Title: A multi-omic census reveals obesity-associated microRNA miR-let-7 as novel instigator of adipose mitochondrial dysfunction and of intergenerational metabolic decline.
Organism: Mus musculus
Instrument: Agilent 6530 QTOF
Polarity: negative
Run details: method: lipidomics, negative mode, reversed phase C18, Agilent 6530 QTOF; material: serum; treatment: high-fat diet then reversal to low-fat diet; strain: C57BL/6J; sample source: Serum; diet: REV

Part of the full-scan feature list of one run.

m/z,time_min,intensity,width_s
710.503,4.61,5.0e3,5
791.514,4.61,4.0e3,4
861.549,4.62,1.8e5,5
537.379,4.62,1.5e4,6
709.501,4.62,9.8e3,5
627.498,4.63,1.5e5,5
909.549,4.66,6.1e4,6
1049.555,4.66,7.1e3,9
885.550,4.67,2.2e6,6
885.781,4.67,1.8e5,5
967.552,4.67,3.3e4,9
1050.559,4.69,4.2e3,9
629.511,4.70,3.0e4,8
814.559,4.72,4.7e4,10
828.545,4.72,5.7e3,5
653.514,4.73,4.8e3,5
750.528,4.73,4.5e3,8
804.581,4.73,4.1e3,6
896.562,4.74,6.7e3,17
915.600,4.75,7.1e3,6
156.994,4.75,6.2e3,3
714.551,4.76,5.1e4,6
559.470,4.77,4.0e3,14
479.373,4.78,4.5e4,5
899.565,4.78,1.6e4,7
920.563,4.78,5.2e3,13
561.376,4.79,8.4e3,5
838.559,4.80,2.7e4,14
911.564,4.80,2.6e4,5
291.199,4.80,1.0e4,7
446.202,4.80,6.5e3,26
179.055,4.80,5.7e3,9
545.014,4.80,3.6e3,8
374.992,4.80,3.5e3,11
171.027,4.81,4.3e4,11
305.022,4.81,3.0e4,20
158.975,4.81,2.3e4,9
127.001,4.81,1.6e4,11
305.214,4.81,1.0e4,7
341.110,4.81,1.0e4,8
309.174,4.81,8.5e3,7
89.024,4.81,7.8e3,12
61.988,4.81,6.2e3,7
376.100,4.81,5.5e3,6
319.230,4.81,5.2e3,7
194.988,4.82,2.5e4,19
489.374,4.82,2.5e4,6
387.025,4.82,1.6e4,18
293.176,4.82,1.6e4,10
143.991,4.82,1.5e4,6
381.008,4.82,1.3e4,11
265.147,4.82,1.2e4,7
463.011,4.82,1.0e4,10
277.183,4.82,9.0e3,8
156.997,4.82,6.3e3,17
488.378,4.82,6.0e3,6
340.125,4.82,5.7e3,7
116.972,4.82,5.6e3,5
469.028,4.82,5.3e3,8
401.136,4.82,5.2e3,7
375.179,4.82,4.5e3,11
291.007,4.82,4.0e3,12
253.031,4.82,4.0e3,7
337.231,4.82,3.9e3,16
397.226,4.82,3.8e3,7
773.533,4.83,2.8e4,5
400.145,4.83,1.0e4,8
353.201,4.83,6.1e3,7
422.131,4.83,5.9e3,7
283.030,4.83,4.4e3,8
101.001,4.83,3.6e3,12
802.558,4.84,4.5e3,6
155.002,4.84,3.7e3,12
888.568,4.84,1.4e5,5
100.933,4.84,1.2e4,9
445.198,4.85,2.5e4,40
969.567,4.85,9.2e3,5
68.996,4.85,7.7e3,13
712.495,4.85,4.8e3,5
465.307,4.85,4.5e3,41
507.366,4.85,4.5e3,11
181.071,4.87,5.0e3,12
760.493,4.89,9.5e3,7
736.494,4.92,1.2e4,7
872.563,4.92,9.7e3,8
790.559,4.93,6.0e4,7
425.362,4.93,3.7e3,28
922.577,4.93,7.5e3,9
840.575,4.94,5.9e4,8
812.550,4.94,5.8e3,9
758.577,4.95,4.2e4,7
788.588,4.95,6.1e3,7
698.556,4.96,4.2e4,6
912.572,4.98,1.7e4,7
911.565,4.98,1.0e4,7
864.574,4.99,6.0e4,7
946.577,4.99,8.1e3,6
239.096,4.99,4.0e3,12
223.019,5.01,3.6e4,24
828.573,5.03,3.5e3,8
1454.872,5.07,6.7e3,5
409.310,5.07,4.3e3,22
980.580,5.08,7.2e3,4
913.580,5.10,1.7e4,5
760.491,5.11,4.6e3,7
898.579,5.12,3.5e4,8
738.506,5.12,7.2e3,8
688.492,5.12,4.1e3,5
792.540,5.12,5.0e3,10
876.595,5.12,4.6e3,7
974.565,5.12,3.8e3,8
1574.138,5.13,1.3e4,5
846.585,5.13,1.1e4,6
234.975,5.13,4.3e3,13
816.577,5.14,9.3e5,7
816.797,5.14,7.0e4,2
870.562,5.14,1.0e4,10
802.558,5.14,8.0e3,6
810.508,5.14,6.1e3,6
742.538,5.15,1.5e4,7
786.507,5.15,1.2e4,7
775.547,5.16,4.6e3,7
871.579,5.18,5.1e3,5
864.576,5.19,3.7e5,6
1622.136,5.19,7.6e3,7
1598.137,5.19,6.2e3,6
791.548,5.19,3.8e3,8
804.573,5.20,5.5e3,8
826.559,5.20,3.8e3,8
840.576,5.21,5.4e5,7
946.578,5.21,1.2e4,9
766.538,5.21,9.4e3,7
894.567,5.21,7.7e3,7
1646.137,5.21,4.4e3,6
918.548,5.21,4.3e3,7
922.578,5.23,2.0e4,8
947.582,5.23,5.8e3,10
789.611,5.23,4.2e3,7
339.325,5.27,4.8e3,17
768.551,5.31,4.0e3,18
365.341,5.32,8.2e3,6
714.507,5.32,4.3e4,6
796.510,5.32,7.2e3,6
655.528,5.32,3.8e3,6
792.573,5.34,3.1e4,7
874.574,5.34,3.6e3,5
972.593,5.35,3.7e3,8
890.590,5.36,3.6e4,8
866.590,5.37,1.1e5,8
762.507,5.37,3.1e5,6
844.511,5.37,3.6e4,6
948.593,5.37,9.3e3,9
552.498,5.37,3.9e3,12
738.507,5.39,1.2e5,6
820.512,5.39,1.9e4,6
614.534,5.40,4.8e3,7
926.595,5.40,3.6e3,6
842.590,5.41,1.8e5,16
655.421,5.41,4.5e3,6
1006.595,5.42,3.9e3,12
565.446,5.42,3.9e3,15
924.593,5.43,1.8e4,13
582.508,5.44,4.0e3,6
387.025,5.45,4.8e3,7
637.467,5.46,5.1e3,6
830.590,5.47,1.1e4,9
822.544,5.48,5.7e3,5
740.522,5.51,4.6e4,7
976.581,5.51,3.8e3,12
794.552,5.52,4.2e3,13
1578.167,5.53,9.7e3,7
870.533,5.53,8.3e3,5
848.592,5.53,7.9e3,8
872.563,5.53,6.7e3,8
854.590,5.53,4.9e3,12
818.592,5.54,5.9e5,8
788.522,5.54,9.8e4,6
804.576,5.54,5.0e3,8
878.602,5.54,4.3e3,11
900.594,5.55,3.3e4,12
744.552,5.55,1.0e4,8
764.522,5.56,1.8e5,6
824.579,5.56,3.7e3,8
849.598,5.56,3.7e3,8
846.527,5.56,1.7e4,8
870.601,5.57,4.6e3,3
850.595,5.60,3.6e3,12
826.594,5.63,7.0e3,7
982.596,5.63,6.7e3,15
353.340,5.64,3.7e3,12
305.022,5.66,2.2e4,11
387.025,5.66,9.6e3,9
156.997,5.66,6.1e3,34
463.011,5.68,5.0e3,9
698.512,5.70,1.2e4,7
746.512,5.72,1.3e5,7
828.516,5.72,2.1e4,6
716.522,5.72,1.1e4,8
239.095,5.72,4.1e3,17
804.517,5.75,1.1e4,6
722.511,5.75,6.2e4,7
1008.612,5.75,7.1e3,8
852.611,5.76,6.3e3,7
700.524,5.76,5.2e3,8
596.524,5.78,4.8e4,7
536.502,5.78,5.4e3,7
926.609,5.79,3.4e4,9
1002.597,5.79,3.8e3,11
831.558,5.80,3.9e3,9
748.526,5.80,7.0e4,9
1630.199,5.80,6.4e3,6
844.607,5.81,5.3e5,7
770.568,5.81,8.7e3,8
724.524,5.82,1.4e4,9
898.589,5.82,5.6e3,10
874.616,5.82,4.9e3,8
156.998,5.85,3.8e3,2
644.527,5.85,4.8e3,7
892.606,5.86,7.7e4,7
832.600,5.86,4.6e3,13
772.528,5.87,2.4e4,6
794.569,5.87,5.4e3,8
922.587,5.88,3.5e3,8
868.607,5.89,2.8e5,7
974.610,5.89,5.3e3,11
854.569,5.89,3.5e3,7
59.076,5.90,3.5e3,7
950.609,5.90,2.1e4,9
774.539,5.90,4.7e3,9
547.435,5.92,3.9e3,6
1032.612,5.93,4.7e3,9
951.613,5.94,1.1e4,9
591.425,5.94,8.3e3,6
804.609,5.95,4.5e3,10
872.618,5.95,4.4e3,7
751.544,5.95,3.6e3,8
742.538,5.99,5.3e4,7
894.617,6.00,1.5e4,16
824.541,6.01,1.2e4,6
820.603,6.02,1.4e4,7
598.539,6.03,5.1e3,8
449.359,6.03,3.6e3,16
367.356,6.04,2.0e4,13
790.538,6.04,4.4e4,7
766.538,6.06,1.3e5,7
930.551,6.06,4.0e3,7
563.436,6.06,3.7e3,8
848.543,6.07,2.3e4,7
952.624,6.09,1.4e4,8
870.622,6.09,8.6e4,8
769.552,6.09,4.1e3,8
700.527,6.10,5.0e3,8
873.618,6.11,3.8e3,4
473.398,6.12,4.3e4,12
1034.625,6.13,5.8e3,8
561.450,6.13,4.0e3,7
858.622,6.17,7.5e3,10
843.657,6.19,1.0e4,16
928.625,6.21,2.1e4,9
846.622,6.22,1.4e5,9
1010.628,6.22,7.0e3,12
915.600,6.25,6.7e3,7
869.670,6.28,1.7e4,9
754.618,6.32,1.8e4,7
814.639,6.32,1.6e4,7
487.377,6.33,8.7e3,7
561.450,6.36,5.3e3,6
381.372,6.37,7.3e3,19
726.542,6.38,1.0e4,7
857.669,6.38,6.3e3,14
744.553,6.39,5.4e3,7
774.543,6.40,6.3e4,6
856.549,6.40,1.0e4,7
818.612,6.41,6.5e3,14
840.655,6.42,3.7e4,7
894.627,6.42,1.3e4,9
922.658,6.42,9.8e3,16
780.634,6.43,4.3e4,8
832.548,6.43,7.7e3,7
750.543,6.43,4.3e4,7
728.557,6.45,1.2e4,7
816.641,6.46,1.4e4,6
776.558,6.48,5.0e4,7
858.564,6.48,9.6e3,8
624.555,6.49,5.9e3,7
873.641,6.50,1.3e4,14
954.642,6.50,4.5e3,14
754.573,6.50,3.9e3,5
752.557,6.51,2.6e4,8
834.562,6.51,5.5e3,8
872.639,6.52,2.5e4,14
621.472,6.53,6.2e3,15
842.669,6.56,2.6e4,7
924.670,6.56,3.6e3,8
896.641,6.57,1.3e4,8
920.640,6.59,6.5e3,11
898.651,6.59,4.4e3,10
605.477,6.61,2.7e4,7
1009.681,6.62,3.8e3,9
845.674,6.62,4.5e4,7
778.570,6.62,8.9e3,16
948.674,6.62,4.1e3,8
866.671,6.63,1.4e4,7
927.677,6.63,9.5e3,8
806.649,6.64,1.8e4,7
882.636,6.67,4.4e3,8
800.660,6.68,1.7e4,7
768.634,6.68,1.5e4,7
910.658,6.68,3.6e3,9
828.658,6.69,1.4e4,7
953.693,6.69,1.3e4,9
848.647,6.69,4.9e3,10
871.689,6.70,6.9e4,8
1035.696,6.70,5.4e3,8
1117.699,6.71,3.6e3,8
798.647,6.74,6.3e3,8
908.651,6.74,3.6e3,8
794.649,6.75,1.0e4,7
854.671,6.75,8.1e3,8
826.676,6.76,1.4e4,7
830.666,6.80,8.4e3,8
824.657,6.81,4.8e3,8
395.387,6.83,7.2e3,14
730.573,6.83,6.9e3,8
676.586,6.84,4.2e3,8
874.664,6.91,7.9e3,15
873.686,6.98,9.8e3,10
902.692,6.98,6.6e3,7
782.650,6.99,1.4e5,7
818.626,6.99,4.0e4,8
924.674,6.99,3.4e4,7
859.688,6.99,9.1e3,9
579.391,6.99,5.1e3,18
842.671,7.00,1.1e5,7
896.643,7.00,3.7e4,7
828.655,7.00,6.3e3,8
942.640,7.01,7.9e3,7
864.652,7.01,6.5e3,8
926.679,7.01,6.3e3,9
814.676,7.02,5.2e3,7
845.651,7.05,2.5e4,11
928.706,7.06,4.3e3,8
808.666,7.06,8.3e4,7
844.660,7.06,3.1e4,11
968.649,7.06,5.0e3,8
868.687,7.07,6.3e4,7
950.690,7.07,1.8e4,7
898.693,7.07,1.1e4,5
890.669,7.07,4.2e3,8
922.659,7.08,2.2e4,8
802.575,7.08,8.2e3,7
778.574,7.11,8.5e3,7
756.589,7.15,4.3e3,8
804.589,7.15,1.2e4,7
780.590,7.18,1.1e4,8
1175.776,7.20,1.2e4,8
652.587,7.20,1.6e4,8
628.542,7.20,5.1e3,7
681.583,7.30,6.3e3,18
678.602,7.30,4.0e4,13
618.581,7.30,5.4e3,13
654.564,7.31,1.2e4,14
732.576,7.32,6.8e3,13
873.705,7.33,2.2e4,8
856.687,7.33,1.9e4,8
796.666,7.34,2.4e4,8
832.642,7.34,7.8e3,9
910.662,7.34,6.4e3,10
955.709,7.34,5.5e3,8
938.691,7.34,5.3e3,9
859.672,7.35,4.1e3,9
828.691,7.35,8.5e3,8
826.676,7.40,4.0e3,7
694.630,7.45,3.5e3,19
698.628,7.49,1.4e4,7
638.607,7.49,8.2e3,7
752.600,7.49,5.5e3,7
674.584,7.49,5.1e3,7
682.579,7.50,4.4e3,8
758.602,7.51,6.6e3,7
707.597,7.51,4.1e3,8
680.585,7.52,8.3e3,5
644.590,7.52,4.1e3,7
723.562,7.52,3.9e3,7
704.617,7.53,2.3e4,7
666.604,7.56,1.4e4,7
700.604,7.57,6.8e3,7
724.643,7.58,1.6e4,7
664.622,7.58,1.0e4,7
727.623,7.58,3.5e3,8
778.615,7.59,6.8e3,8
642.558,7.59,4.5e3,7
692.618,7.64,1.3e4,9
668.584,7.65,4.7e3,6
870.702,7.66,3.9e4,7
846.658,7.66,1.8e4,7
952.705,7.66,1.2e4,7
873.684,7.66,1.0e4,8
900.713,7.66,5.5e3,8
970.666,7.66,5.1e3,7
